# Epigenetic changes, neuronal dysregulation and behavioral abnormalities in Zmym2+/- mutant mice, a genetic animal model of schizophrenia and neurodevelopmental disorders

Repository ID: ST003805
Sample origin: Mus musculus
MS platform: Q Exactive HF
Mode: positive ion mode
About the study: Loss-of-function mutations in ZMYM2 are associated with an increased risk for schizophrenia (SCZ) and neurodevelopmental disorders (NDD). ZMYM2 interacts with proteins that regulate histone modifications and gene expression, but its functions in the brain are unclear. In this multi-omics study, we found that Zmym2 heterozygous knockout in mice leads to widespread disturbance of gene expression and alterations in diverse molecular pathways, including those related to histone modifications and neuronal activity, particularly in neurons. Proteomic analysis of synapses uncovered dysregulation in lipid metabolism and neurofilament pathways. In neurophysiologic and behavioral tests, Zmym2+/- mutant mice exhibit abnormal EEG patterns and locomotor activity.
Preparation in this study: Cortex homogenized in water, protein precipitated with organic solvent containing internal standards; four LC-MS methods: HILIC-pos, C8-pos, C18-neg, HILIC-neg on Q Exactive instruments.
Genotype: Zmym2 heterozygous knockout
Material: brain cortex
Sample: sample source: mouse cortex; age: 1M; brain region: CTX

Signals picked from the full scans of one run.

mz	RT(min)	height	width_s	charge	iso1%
340.047	2.10	5.5e5	6	-	-
125.071	2.14	1.3e6	6	-	-
250.988	2.14	4.9e5	9	-	-
198.186	2.16	1.9e6	3	-	-
114.067	2.16	7.2e5	32	-	-
210.061	2.17	3.4e5	3	1	7
100.076	2.17	2.2e6	21	-	-
198.186	2.20	2.0e6	2	-	-
100.076	2.24	2.1e6	2	-	-
244.191	2.26	1.3e6	9	-	-
485.290	2.26	5.2e5	7	1	32
502.317	2.26	9.6e5	7	1	31
226.180	2.27	2.3e6	7	-	-
100.076	2.27	2.2e6	4	-	-
546.525	2.27	1.3e6	7	1	39
566.551	2.27	8.2e5	7	1	44
548.541	2.27	2.9e5	7	1	42
198.186	2.29	2.3e6	7	-	-
100.076	2.29	2.3e6	1	-	-
369.351	2.29	6.4e5	9	1	28
172.133	2.29	5.1e5	3	-	-
100.076	2.31	2.2e6	1	-	-
123.092	2.32	6.1e5	17	1	7
196.170	2.33	1.2e6	8	-	-
100.076	2.34	2.4e6	3	-	-
123.092	2.34	6.4e5	10	1	5
198.186	2.35	2.2e6	3	-	-
196.170	2.35	1.2e6	3	-	-
100.076	2.38	2.4e6	3	-	-
196.170	2.41	1.3e6	4	-	-
100.076	2.41	2.4e6	2	-	-
158.154	2.43	3.0e5	5	1	10
195.088	2.44	7.7e5	13	1	8
198.186	2.45	2.4e6	4	-	-
232.191	2.45	1.7e6	1	1	12
175.148	2.45	7.2e5	1	1	13
100.076	2.45	2.6e6	1	-	-
211.170	2.45	1.4e6	2	1	13
256.227	2.45	9.5e5	2	1	18
212.165	2.45	5.7e5	1	-	-
380.337	2.45	4.7e5	2	1	17
242.212	2.45	4.6e5	2	1	18
240.196	2.45	4.3e5	2	1	15
254.212	2.45	3.0e5	2	1	16
336.326	2.45	2.9e5	2	1	26
288.253	2.45	2.5e5	3	-	-
193.159	2.45	1.3e6	2	1	12
300.290	2.45	1.2e6	2	1	19
326.305	2.45	1.1e6	2	1	20
328.321	2.45	5.4e5	2	1	27
95.086	2.45	5.1e5	2	1	8
109.101	2.45	4.2e5	2	1	9
232.170	2.45	4.1e5	2	1	13
324.290	2.45	3.6e5	2	1	26
537.536	2.45	3.4e5	2	1	36
348.274	2.45	3.4e5	2	1	26
272.222	2.45	3.4e5	2	1	16
250.178	2.45	3.2e5	2	1	16
298.274	2.45	2.9e5	2	1	29
483.416	2.45	2.7e5	2	1	29
273.254	2.46	1.5e6	2	1	14
74.097	2.46	5.6e5	48	1	5
258.243	2.46	3.9e5	2	1	14
198.186	2.46	2.8e6	2	-	-
200.165	2.46	1.6e6	3	1	12
196.170	2.46	1.2e6	2	-	-
438.379	2.46	8.3e5	3	1	22
289.249	2.46	5.3e5	2	1	13
266.173	2.46	2.8e5	2	1	13
272.258	2.46	2.6e5	2	-	-
207.159	2.47	9.9e5	3	1	11
265.165	2.47	2.8e5	3	1	15
212.165	2.48	1.2e6	3	1	12
218.154	2.48	3.9e5	3	1	14
230.175	2.48	8.5e5	3	1	13
279.093	2.48	3.1e5	2	1	17
100.076	2.49	2.3e6	1	-	-
166.098	2.49	1.1e6	9	-	-
125.071	2.49	1.0e6	7	-	-
424.363	2.49	8.6e5	7	1	22
100.076	2.50	2.4e6	3	-	-
198.149	2.52	5.3e5	5	1	12
216.160	2.52	3.3e5	6	1	15
123.092	2.53	6.2e5	34	-	-
125.071	2.53	1.1e6	4	-	-
368.082	2.55	1.2e6	5	1	11
144.982	2.55	4.8e5	31	-	-
196.170	2.56	1.3e6	19	-	-
178.108	2.56	2.7e5	6	-	-
351.056	2.57	2.6e5	11	1	13
100.076	2.57	2.3e6	3	-	-
198.186	2.57	2.2e6	8	-	-
155.107	2.57	7.0e5	8	-	-
223.989	2.57	4.7e5	35	-	-
192.051	2.57	4.4e5	10	-	-
109.101	2.58	5.6e5	8	1	10
114.067	2.59	6.5e5	34	-	-
282.082	2.59	4.7e5	6	1	10
251.149	2.59	2.9e5	10	-	-
100.076	2.61	2.2e6	3	-	-
172.133	2.64	3.0e6	5	-	-
125.071	2.65	9.3e5	2	-	-
170.118	2.66	7.9e5	3	-	-
100.076	2.66	2.1e6	4	-	-
198.186	2.67	2.2e6	10	-	-
186.149	2.67	4.5e5	9	1	13
288.253	2.67	1.5e6	7	1	17
216.196	2.70	9.5e5	8	1	12
158.118	2.71	2.8e5	14	-	-
100.076	2.73	2.1e6	1	-	-
170.118	2.73	1.1e6	9	-	-
188.128	2.73	4.7e5	11	1	11
251.185	2.76	6.8e5	15	-	-
100.076	2.78	2.3e6	3	-	-
125.071	2.80	1.0e6	9	-	-
113.035	2.80	8.8e5	10	1	4
482.405	2.80	3.4e5	14	-	-
100.076	2.80	2.3e6	3	-	-
468.390	2.80	5.0e5	15	-	-
125.071	2.84	1.0e6	1	-	-
100.076	2.85	2.2e6	2	-	-
166.098	2.86	7.7e5	3	-	-
193.144	2.86	5.9e5	8	1	11
100.076	2.87	2.3e6	2	-	-
100.076	2.90	2.2e6	2	-	-
237.170	2.91	8.1e5	14	-	-
166.098	2.93	8.4e5	5	-	-
100.076	2.96	2.5e6	2	-	-
198.185	2.96	2.4e6	14	-	-
196.170	2.96	1.4e6	14	-	-
125.071	2.96	1.0e6	11	-	-
221.121	2.98	1.7e6	3	-	-
100.076	2.99	2.5e6	3	-	-
140.107	2.99	2.7e5	4	-	-
100.076	3.01	2.4e6	2	-	-
237.170	3.01	1.8e6	7	-	-
199.189	3.02	2.8e5	2	-	-
125.071	3.02	9.6e5	2	-	-
437.374	3.05	3.1e5	13	-	-
202.108	3.05	2.8e5	6	-	-
125.071	3.06	9.8e5	1	-	-
100.076	3.07	2.2e6	2	-	-
125.091	3.08	5.7e5	3	-	-
166.098	3.09	8.2e5	3	-	-
202.108	3.09	3.6e5	2	-	-
74.097	3.09	3.5e5	6	-	-
782.650	3.09	2.8e5	11	-	-
140.107	3.09	2.8e5	4	-	-
238.173	3.09	2.7e5	18	-	-
100.076	3.09	2.5e6	1	-	-
100.076	3.10	2.3e6	2	-	-
237.170	3.10	2.1e6	5	-	-
123.092	3.10	6.2e5	5	-	-
125.071	3.11	1.1e6	4	-	-
179.128	3.11	1.2e6	5	-	-
113.035	3.12	2.2e6	4	-	-
202.108	3.12	3.6e5	2	-	-
179.128	3.13	1.2e6	1	-	-
245.077	3.13	7.1e5	3	-	-
140.107	3.13	3.0e5	4	-	-
100.076	3.14	2.6e6	4	1	6
125.091	3.14	5.1e5	2	-	-
127.051	3.14	2.6e5	4	-	-
728.604	3.14	7.5e5	11	1	51
114.067	3.14	6.8e5	5	-	-
242.100	3.14	3.4e5	21	-	-
202.108	3.15	3.5e5	4	-	-
245.077	3.15	1.0e6	1	-	-
198.186	3.16	2.4e6	10	-	-
74.097	3.16	3.3e5	4	-	-
100.076	3.17	2.4e6	2	-	-
158.027	3.17	3.1e5	12	-	-
125.071	3.18	1.1e6	4	-	-
221.121	3.19	2.8e6	1	1	10
86.060	3.19	2.6e5	6	-	-
125.091	3.19	5.9e5	5	1	4
103.075	3.19	3.2e5	40	-	-
100.076	3.20	2.5e6	4	-	-
196.155	3.20	3.2e5	8	-	-
220.113	3.20	2.8e5	8	-	-
166.098	3.21	8.3e5	7	-	-
123.092	3.21	6.4e5	4	1	5
245.077	3.21	1.5e6	4	-	-
74.097	3.23	3.0e5	2	1	5
166.098	3.24	8.1e5	4	-	-
202.108	3.24	3.5e5	7	-	-
245.077	3.24	1.5e6	1	-	-
125.091	3.24	5.7e5	2	-	-
179.128	3.24	1.6e6	7	1	9
221.121	3.25	2.5e6	5	-	-
179.128	3.27	1.6e6	8	-	-
223.154	3.28	1.4e6	10	-	-
74.097	3.28	3.4e5	3	-	-
100.076	3.29	2.7e6	2	-	-
198.186	3.29	2.3e6	10	-	-
196.170	3.29	1.4e6	15	-	-
125.071	3.29	1.1e6	4	-	-
86.060	3.29	2.7e5	3	-	-
114.067	3.29	6.2e5	28	-	-
74.097	3.30	3.4e5	3	1	6
100.076	3.30	2.7e6	3	-	-
130.087	3.30	3.5e5	4	-	-
125.071	3.31	1.0e6	1	-	-
240.181	3.32	2.6e5	37	-	-
97.040	3.32	3.0e5	16	-	-
245.077	3.33	1.8e6	5	-	-
114.038	3.33	3.1e5	10	-	-
245.077	3.34	1.9e6	2	1	10
223.154	3.36	2.9e6	5	-	-
125.071	3.37	1.0e6	4	-	-
100.076	3.37	2.4e6	2	-	-
195.088	3.38	5.2e5	77	-	-
196.170	3.39	1.2e6	2	-	-
158.027	3.39	3.0e5	6	-	-
166.098	3.40	7.9e5	3	-	-
125.071	3.40	1.0e6	2	-	-
114.038	3.41	3.3e5	9	-	-
100.076	3.42	2.5e6	2	-	-
130.087	3.43	4.0e5	13	-	-
198.186	3.43	2.2e6	6	-	-
166.098	3.44	8.1e5	5	-	-
196.170	3.45	1.3e6	6	-	-
125.071	3.48	1.1e6	6	-	-
100.076	3.50	2.5e6	2	-	-
245.077	3.52	1.2e6	8	-	-
165.112	3.52	1.1e6	3	-	-
147.102	3.52	2.7e5	7	-	-
512.416	3.53	2.9e5	23	1	31
165.112	3.54	1.4e6	1	-	-
266.104	3.55	3.7e5	9	1	9
250.988	3.56	4.0e5	30	-	-
192.069	3.56	4.0e5	14	1	8
100.076	3.56	2.3e6	2	-	-
125.071	3.57	1.1e6	6	-	-
123.092	3.59	6.2e5	9	-	-
208.064	3.59	3.2e5	13	-	-
209.139	3.60	5.2e5	7	-	-
147.102	3.60	4.3e5	15	-	-
100.076	3.61	2.5e6	4	-	-
196.170	3.61	1.2e6	5	-	-
198.186	3.63	2.1e6	5	-	-
165.112	3.64	2.4e6	6	-	-
89.060	3.64	4.9e5	19	1	5
114.067	3.64	5.5e5	2	-	-
125.071	3.65	1.0e6	1	-	-
113.035	3.65	2.7e6	3	-	-
196.170	3.65	1.2e6	2	-	-
281.196	3.66	7.0e5	5	-	-
207.124	3.67	2.6e5	30	-	-
100.076	3.67	2.5e6	3	-	-
198.186	3.67	2.1e6	5	-	-
159.051	3.67	7.5e5	5	-	-
182.139	3.67	6.5e5	15	1	8
257.222	3.67	2.9e5	15	-	-
165.112	3.67	2.5e6	7	1	8
125.071	3.70	1.0e6	9	-	-
114.092	3.70	9.3e5	14	-	-
153.041	3.73	3.0e6	2	-	-
201.062	3.77	4.6e5	16	-	-
310.147	3.77	3.2e5	10	-	-
298.222	3.78	4.6e5	19	-	-
100.076	3.80	2.4e6	2	-	-
159.051	3.80	1.1e6	11	-	-
206.103	3.80	4.5e5	5	-	-
116.046	3.80	3.2e5	13	-	-
281.196	3.81	1.2e6	10	-	-
123.056	3.81	1.1e6	1	-	-
125.071	3.84	9.6e5	2	-	-
193.088	3.85	6.5e5	7	-	-
281.196	3.85	1.2e6	7	-	-
210.115	3.85	9.5e5	4	-	-
247.093	3.85	8.9e5	16	1	11
115.051	3.85	6.5e5	11	-	-
338.050	3.85	4.3e5	13	-	-
308.132	3.85	3.7e5	12	-	-
340.047	3.85	3.3e5	13	-	-
100.076	3.86	2.5e6	3	-	-
80.050	3.87	2.6e5	3	-	-
210.115	3.87	1.3e6	3	1	6
314.088	3.87	1.3e6	8	-	-
114.067	3.87	7.3e5	25	-	-
193.088	3.87	7.1e5	4	1	7
115.051	3.87	6.4e5	2	1	6
208.099	3.87	6.2e5	6	-	-
713.067	3.87	6.0e5	10	-	-
711.070	3.87	4.5e5	10	1	9
209.118	3.87	3.4e5	6	-	-
124.053	3.88	1.2e6	2	-	-
113.035	3.88	8.3e5	4	-	-
715.064	3.89	4.3e5	10	-	-
275.106	3.89	4.0e5	12	-	-
336.053	3.89	2.8e5	11	-	-
446.054	3.89	2.7e5	11	-	-
709.073	3.89	2.6e5	10	-	-
132.102	3.89	3.5e5	20	-	-
79.042	3.91	6.5e5	2	-	-
313.092	3.91	6.3e5	8	-	-
399.347	3.91	4.1e5	7	1	22
115.051	3.91	4.1e5	2	-	-
285.083	3.92	7.0e5	10	1	13
154.038	3.92	3.5e5	7	-	-
104.071	3.92	3.5e5	37	-	-
176.056	3.92	3.4e5	6	-	-
206.103	3.92	1.1e6	6	-	-
148.061	3.92	3.0e5	10	-	-
189.062	3.92	2.6e5	4	-	-
123.051	3.93	1.5e6	1	-	-
151.097	3.93	2.2e6	1	-	-
80.050	3.93	7.5e5	4	-	-
631.123	3.94	1.2e6	6	-	-
175.023	3.94	4.7e5	4	-	-
79.042	3.95	8.7e5	3	-	-
556.442	3.95	2.6e5	11	-	-
119.061	3.96	3.2e5	9	-	-
215.093	3.97	5.7e5	1	-	-
123.443	3.97	2.7e5	10	-	-
80.050	3.97	8.3e5	4	-	-
125.056	3.97	3.4e5	11	-	-
632.126	3.98	2.6e5	6	-	-
100.076	3.99	2.2e6	3	-	-
168.123	3.99	1.8e6	3	-	-
79.042	3.99	7.7e5	6	1	9
78.034	4.00	3.2e5	4	-	-
215.093	4.00	8.0e5	2	-	-
254.196	4.01	4.5e5	11	-	-
198.185	4.01	2.2e6	7	-	-
279.137	4.01	4.1e5	11	-	-
149.074	4.02	4.7e5	13	-	-
168.123	4.02	2.5e6	3	-	-
125.062	4.02	1.1e6	10	-	-
104.071	4.04	2.9e5	10	-	-
210.142	4.04	1.3e6	12	-	-
125.071	4.05	1.7e6	13	-	-
89.060	4.05	1.6e6	8	-	-
133.086	4.05	1.4e6	8	-	-
80.050	4.05	6.3e5	2	-	-
191.128	4.05	3.4e5	5	-	-
145.170	4.06	2.8e5	22	-	-
100.076	4.06	2.2e6	1	-	-
123.063	4.06	5.5e5	1	-	-
158.081	4.06	1.1e6	3	-	-
226.165	4.06	6.4e5	12	-	-
168.123	4.07	3.1e6	2	-	-
196.170	4.09	1.4e6	21	-	-
130.087	4.09	2.5e5	12	-	-
173.079	4.10	8.0e5	4	-	-
89.060	4.11	1.5e6	4	-	-
152.100	4.11	1.1e6	5	-	-
168.123	4.11	3.2e6	5	-	-
100.076	4.11	2.6e6	4	-	-
124.053	4.11	9.2e5	2	-	-
196.155	4.11	4.9e5	8	-	-
198.185	4.13	2.3e6	18	-	-
173.079	4.14	7.9e5	3	-	-
100.076	4.14	2.6e6	2	-	-
166.098	4.14	1.5e6	10	-	-
158.081	4.14	1.7e6	7	-	-
191.049	4.14	8.8e5	13	-	-
121.040	4.15	3.3e6	2	-	-
89.060	4.16	8.5e5	1	-	-
152.100	4.16	5.2e5	1	-	-
125.071	4.17	2.0e6	7	-	-
207.124	4.17	2.8e5	15	-	-
250.093	4.17	2.1e6	9	1	13
140.054	4.18	7.5e5	1	-	-
86.060	4.18	5.9e5	7	-	-
100.076	4.19	2.6e6	2	-	-
140.107	4.19	3.9e5	50	-	-
284.207	4.20	1.7e6	11	1	13
268.175	4.20	4.2e5	10	-	-
155.082	4.20	3.2e5	27	1	9
125.071	4.20	2.0e6	1	-	-
166.098	4.20	1.5e6	3	-	-
196.170	4.20	1.3e6	13	-	-
223.988	4.20	5.3e5	49	-	-
125.071	4.22	2.0e6	3	-	-
268.183	4.22	5.3e5	11	-	-
158.027	4.23	3.9e5	21	-	-
100.076	4.23	2.6e6	2	-	-
140.054	4.24	9.6e5	1	-	-
126.092	4.24	4.0e5	19	-	-
209.139	4.25	5.2e5	2	-	-
195.123	4.25	3.9e5	1	-	-
140.107	4.25	3.9e5	4	-	-
100.076	4.26	2.3e6	1	-	-
147.076	4.26	3.5e5	7	-	-
226.069	4.26	6.4e5	5	1	10
270.191	4.26	3.3e5	10	-	-
144.066	4.27	5.7e5	7	-	-
100.076	4.27	2.4e6	2	-	-
158.027	4.27	4.3e5	2	-	-
166.098	4.28	1.6e6	6	-	-
342.248	4.28	5.5e5	11	-	-
104.071	4.28	3.7e5	8	-	-
134.045	4.29	2.1e6	1	-	-
204.087	4.30	8.7e5	9	-	-
144.066	4.30	5.6e5	1	-	-
130.050	4.31	1.4e6	1	-	-
204.087	4.31	8.1e5	3	-	-
144.066	4.31	5.8e5	4	-	-
